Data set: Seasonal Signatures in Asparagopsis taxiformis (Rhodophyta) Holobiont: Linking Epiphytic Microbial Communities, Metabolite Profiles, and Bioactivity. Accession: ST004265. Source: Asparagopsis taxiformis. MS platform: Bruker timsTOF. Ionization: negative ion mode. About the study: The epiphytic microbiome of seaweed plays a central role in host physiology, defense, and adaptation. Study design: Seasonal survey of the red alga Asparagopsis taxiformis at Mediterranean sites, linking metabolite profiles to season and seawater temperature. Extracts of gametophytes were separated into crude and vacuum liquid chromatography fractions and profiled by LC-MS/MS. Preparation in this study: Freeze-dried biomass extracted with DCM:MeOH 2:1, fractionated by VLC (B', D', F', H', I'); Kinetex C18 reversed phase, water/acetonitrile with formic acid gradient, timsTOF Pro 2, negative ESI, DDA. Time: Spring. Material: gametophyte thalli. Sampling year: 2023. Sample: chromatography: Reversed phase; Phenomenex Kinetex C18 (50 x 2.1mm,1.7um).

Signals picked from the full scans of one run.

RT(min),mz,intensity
5.58,560.6882,6.6e3
5.58,450.6658,6.2e3
5.60,435.8151,2.2e4
5.60,433.8172,1.1e4
5.60,498.6516,1.0e4
5.60,442.6790,8.6e3
5.60,496.6535,6.5e3
5.60,440.6813,5.9e3
5.62,444.6773,5.8e3
5.64,357.9941,2.0e4
5.67,418.6792,8.8e3
5.67,498.6052,7.2e3
5.67,500.6034,6.8e3
5.67,496.7302,6.8e3
5.67,494.7324,6.0e3
5.67,420.6771,5.9e3
5.69,540.6801,8.8e4
5.69,538.6820,6.3e4
5.69,400.6685,3.7e4
5.69,398.6705,2.5e4
5.69,336.8550,2.3e4
5.69,402.6665,2.2e4
5.69,536.6841,1.5e4
5.69,544.6764,1.4e4
5.69,338.8529,1.2e4
5.69,334.8572,1.0e4
5.69,416.6815,6.9e3
5.69,396.6725,6.4e3
5.69,404.6647,5.9e3
5.71,496.6900,1.6e4
5.71,532.5727,1.3e4
5.71,530.5746,1.2e4
5.71,498.6876,1.1e4
5.71,494.6921,1.0e4
5.71,528.5762,6.3e3
5.75,674.6348,2.9e4
5.75,300.9185,1.0e4
5.75,298.9204,9.4e3
5.75,534.5705,6.2e3
5.75,672.6358,5.7e3
5.77,540.5814,1.9e5
5.77,538.5833,1.3e5
5.77,676.6329,5.4e4
5.77,536.5853,3.3e4
5.77,544.5779,3.0e4
5.77,680.6287,2.6e4
5.77,528.6798,1.0e4
5.77,530.7768,8.3e3
5.77,532.7751,8.1e3
5.77,460.6561,7.9e3
5.77,458.6576,7.7e3
5.77,526.6818,7.6e3
5.77,465.8257,7.3e3
5.77,530.6781,6.7e3
5.77,552.8340,6.4e3
5.77,638.5835,5.8e3
5.79,468.6585,2.0e4
5.81,466.6615,1.2e4
5.81,616.5936,9.4e3
5.81,448.8263,7.3e3
5.81,446.8284,7.1e3
5.81,464.6655,6.0e3
5.81,431.0485,5.7e3
5.83,566.7324,1.4e4
5.83,614.5961,9.4e3
5.83,568.7301,8.0e3
5.83,564.7338,7.4e3
5.83,618.5919,6.1e3
5.83,546.5919,6.0e3
5.85,126.9053,4.5e5
5.85,448.6548,2.5e4
5.85,446.6567,2.4e4
5.85,444.6588,9.3e3
5.85,450.6529,8.3e3
5.87,584.6250,1.4e4
5.87,582.6272,1.4e4
5.87,580.6292,7.8e3
5.87,484.6897,7.7e3
5.87,402.7651,7.1e3
5.87,404.7634,6.6e3
5.87,630.6126,6.6e3
5.87,482.6915,5.7e3
5.87,632.6108,5.6e3
5.89,568.5769,6.4e3
5.93,600.4987,6.6e3
5.96,494.8145,1.0e4
5.96,648.6015,8.8e3
5.96,650.5996,8.5e3
5.96,228.8138,5.5e3
6.03,565.6937,1.1e4
6.03,563.6959,7.9e3
6.05,171.1393,9.8e3
6.07,195.1396,1.7e4
6.09,650.4832,1.4e4
6.11,646.4873,2.9e4
6.11,648.4852,2.9e4
6.11,644.4895,1.4e4
6.13,543.7366,9.3e3
6.13,259.1922,7.3e3
6.16,572.5039,1.1e4
6.16,570.5060,8.4e3
6.16,574.5018,8.2e3
6.16,412.6688,5.6e3
6.18,694.5046,2.2e4
6.18,698.5010,8.1e3
6.18,690.5090,6.3e3
6.20,696.5027,1.8e4
6.20,692.5066,1.7e4
6.22,460.6721,9.7e4
6.22,458.6741,6.8e4
6.22,456.6762,1.9e4
6.22,464.6680,1.7e4
6.22,316.8323,1.4e4
6.22,318.8297,8.7e3
6.22,314.8345,7.6e3
6.22,534.7080,6.9e3
6.27,326.9069,1.4e5
6.27,324.9090,7.0e4
6.27,632.7427,1.8e4
6.27,630.7448,1.2e4
6.29,235.1220,1.7e4
6.29,221.1552,1.1e4
6.35,677.7961,2.7e4
6.35,675.7983,1.3e4
6.35,228.9325,6.4e3
6.37,778.4068,7.4e3
6.37,776.4102,7.2e3
6.42,666.5099,6.3e3
6.44,535.7053,6.2e3
6.48,579.6553,3.4e5
6.48,577.6574,2.2e5
6.48,583.6511,6.7e4
6.48,575.6596,5.4e4
6.48,497.7311,3.9e4
6.48,419.8200,1.6e4
6.48,501.7267,1.5e4
6.48,495.7332,1.4e4
6.48,674.5183,1.0e4
6.48,223.1345,9.0e3
6.48,672.5199,8.6e3
6.48,676.5157,8.6e3
6.48,421.8179,8.4e3
6.48,417.8220,7.9e3
6.48,638.5141,5.7e3
6.48,762.4318,5.6e3
6.48,764.4300,5.6e3
6.51,706.4224,1.5e4
6.51,704.4255,1.4e4
6.51,702.4262,9.1e3
6.51,708.4211,7.7e3
6.54,533.8888,1.5e5
6.54,531.8908,7.8e4
6.54,537.8855,7.5e3
6.56,818.4562,1.9e4
6.56,820.4539,1.7e4
6.56,816.4585,1.1e4
6.56,822.4517,1.0e4
6.58,356.8272,1.0e4
6.58,532.6937,6.1e3
6.65,328.9225,8.0e4
6.65,445.1875,5.2e4
6.65,326.9246,4.0e4
6.65,265.1088,7.2e3
6.67,535.9037,1.0e5
6.67,456.6946,4.7e4
6.67,533.9050,4.3e4
6.67,454.6966,3.3e4
6.67,265.1487,1.0e4
6.67,460.6899,8.0e3
6.67,452.6987,7.8e3
6.67,539.8993,5.5e3
6.69,684.5194,5.6e3
6.75,291.2006,5.8e3
6.77,188.9398,1.2e4
6.81,211.1345,2.0e4
6.81,167.1446,5.9e3
6.84,657.5661,1.5e5
6.84,661.5620,8.7e4
6.84,526.7371,8.0e4
6.84,655.5681,7.6e4
6.84,524.7391,5.3e4
6.84,497.7308,3.9e4
6.84,514.7008,2.8e4
6.84,512.7023,2.0e4
6.84,608.6613,1.9e4
6.84,516.6990,1.9e4
6.84,606.6635,1.8e4
6.84,376.7322,1.8e4
6.84,378.7299,1.7e4
6.84,352.8499,1.6e4
6.84,653.5708,1.5e4
6.84,501.7266,1.5e4
6.84,495.7333,1.4e4
6.84,522.7413,1.3e4
6.84,530.7330,1.3e4
6.84,604.6655,9.7e3
6.84,350.8520,8.0e3
6.84,354.8484,7.9e3
6.84,374.7346,5.9e3
6.84,380.7277,5.9e3
6.84,654.6493,5.8e3
6.84,364.8861,5.5e3
6.88,444.8126,6.0e3
6.90,246.9255,1.2e4
6.90,311.1692,1.1e4
6.90,248.9234,1.0e4
6.90,680.5022,6.0e3
6.90,566.5967,5.7e3
6.94,216.8334,2.3e4
6.94,724.4513,1.7e4
6.94,726.4496,1.7e4
6.94,564.5986,1.2e4
6.94,374.7529,1.2e4
6.94,562.6008,1.2e4
6.94,742.5256,1.2e4
6.94,372.7550,1.2e4
6.94,402.7482,1.1e4
6.94,722.4533,1.1e4
6.94,400.7498,1.1e4
6.94,636.6198,1.0e4
6.94,634.6216,1.0e4
6.94,728.4476,9.4e3
6.94,270.8444,8.3e3
6.94,744.5234,8.3e3
6.94,740.5274,8.0e3
6.94,320.8237,7.9e3
6.94,286.8396,6.9e3
6.94,560.6026,6.3e3
6.94,433.2603,5.9e3
6.94,682.4994,5.5e3
6.99,540.5807,3.3e4
6.99,538.5828,3.2e4
6.99,542.5788,1.7e4
6.99,536.5849,1.6e4
6.99,300.8372,1.4e4
6.99,298.8391,8.8e3
6.99,302.8350,8.1e3
7.01,540.7340,8.0e3
7.03,542.7322,1.4e4
7.07,199.1708,3.1e4
7.11,297.2444,1.8e4
7.14,325.1855,1.4e4
7.17,680.5100,5.5e3
7.19,618.4919,7.2e4
7.19,616.4938,5.6e4
7.19,380.7457,4.4e4
7.19,378.7477,4.3e4
7.19,614.4958,2.3e4
7.19,622.4876,2.2e4
7.19,382.7436,1.6e4
7.19,376.7498,1.5e4
7.19,692.5276,9.8e3
7.19,293.1786,7.4e3
7.19,694.5231,7.0e3
7.19,678.5131,6.6e3
7.19,690.5298,6.3e3
7.24,594.6097,2.1e4
7.24,592.6117,2.1e4
7.24,512.6853,1.2e4
7.24,596.6078,1.1e4
7.24,590.6139,9.9e3
7.24,510.6877,9.5e3
7.24,514.6835,8.3e3
7.24,352.8504,8.2e3
7.24,374.7530,5.8e3
7.26,343.1926,2.8e4
7.28,716.5464,2.0e4
7.28,714.5483,1.6e4
7.28,292.8148,8.1e3
7.28,295.2288,7.8e3
7.28,712.5471,7.8e3
7.28,290.8171,7.7e3
7.28,710.5369,6.3e3
7.28,620.6070,5.5e3
7.30,720.5419,6.0e3
7.34,299.2601,1.3e4
7.36,604.6481,1.1e4
7.36,606.6461,1.1e4
7.36,602.6494,6.0e3
7.36,608.6438,5.6e3
7.39,214.8355,1.1e4
7.39,339.2008,1.0e4
7.39,172.8434,9.3e3
7.43,225.1864,7.7e3
7.48,652.5706,7.4e3
7.48,650.5723,6.7e3
7.52,538.6645,2.2e4
7.52,692.5238,1.7e4
7.52,636.6027,1.3e4
7.52,794.4569,1.2e4
7.52,798.4539,7.4e3
7.52,750.5076,5.8e3
7.55,696.5200,5.2e4
7.55,694.5220,4.0e4
7.55,632.6063,2.5e4
7.55,700.5159,1.6e4
7.55,536.6665,1.5e4
7.55,494.6744,1.4e4
7.55,630.6084,1.4e4
7.55,492.6762,9.3e3
7.55,496.6724,9.3e3
7.55,792.4590,7.4e3
7.55,213.1865,7.0e3
7.62,473.2834,8.8e3
7.65,297.2445,1.3e4
7.67,218.8314,1.0e4
7.67,313.2394,7.3e3
7.72,337.2032,5.6e3
7.79,299.2026,2.0e5
7.81,289.0104,6.4e3
7.83,618.6093,7.9e3
7.85,616.6114,8.3e3
7.89,233.1553,6.7e4
7.89,239.2022,1.1e4
7.89,419.2812,6.1e3
7.91,391.2496,5.7e3
7.93,592.6664,9.5e3
7.93,590.6679,8.9e3
7.94,415.3226,6.2e3
7.99,255.2337,4.2e4
7.99,301.2180,1.6e4
7.99,594.5650,9.8e3
7.99,592.5670,9.0e3
7.99,596.5627,6.3e3
7.99,554.0489,5.8e3
8.01,227.2022,1.9e5
8.01,337.2031,1.2e4
8.01,574.6006,7.8e3
8.01,576.5988,7.7e3
8.04,638.5146,7.1e4
8.04,636.5165,5.3e4
8.04,160.8434,2.7e4
8.04,634.5186,2.2e4
8.04,642.5106,2.1e4
8.04,240.7523,1.7e4
8.04,238.7542,1.6e4
8.04,158.8454,1.4e4
8.04,162.8413,1.3e4
8.04,684.5031,8.2e3
8.04,686.5005,8.1e3
8.04,718.4403,7.6e3
8.04,286.7406,7.0e3
8.04,720.4391,6.8e3
8.08,116.9287,2.1e4
8.12,250.1456,1.6e4
8.19,327.2915,6.0e3
8.26,720.5730,8.5e3
8.26,724.5705,7.2e3
8.26,658.6577,6.3e3
8.26,660.6563,5.9e3
8.29,205.1602,2.5e5
8.29,722.5718,1.1e4
8.31,652.5302,7.5e3
8.31,650.5321,5.9e3
8.31,654.5283,5.5e3
8.35,301.2181,2.5e4
8.37,253.2181,1.7e5
8.39,535.1707,8.5e3
8.39,499.1939,7.6e3
8.39,559.2152,5.8e3
8.39,172.9109,5.6e3
8.44,341.2705,6.8e5
8.44,281.2493,3.2e4
8.44,299.2602,9.3e3
8.46,303.2337,1.9e4
8.50,241.2178,1.5e5
8.57,279.2336,7.5e4
8.57,353.3070,2.0e4
8.59,277.1819,5.4e3
8.67,301.2180,7.6e4
8.67,484.3065,9.4e3
8.79,305.1983,4.3e4
8.79,352.3229,1.4e4
8.79,412.3437,1.1e4
8.79,351.2911,8.0e3
8.79,534.3034,5.5e3
8.81,267.2338,3.6e4
8.86,554.8051,7.6e3
8.86,233.1919,7.0e3
8.86,428.3393,6.3e3
8.86,350.3077,6.0e3
8.86,413.2920,5.8e3
8.88,355.2289,1.3e4
8.88,305.2493,6.0e3
8.97,345.0735,6.8e3
8.99,255.2337,3.3e6
8.99,585.5297,3.9e4
8.99,323.2213,8.1e3
8.99,295.2269,6.4e3
8.99,561.4394,6.1e3
8.99,485.3497,5.6e3
9.07,355.3227,2.8e5
9.07,284.2604,1.2e4
9.10,690.2849,3.4e4
9.10,658.2790,7.8e3
9.10,672.2949,5.7e3
9.13,303.2338,1.9e5
9.13,633.5291,8.1e3
9.13,477.3592,7.8e3
9.16,676.2723,9.5e3
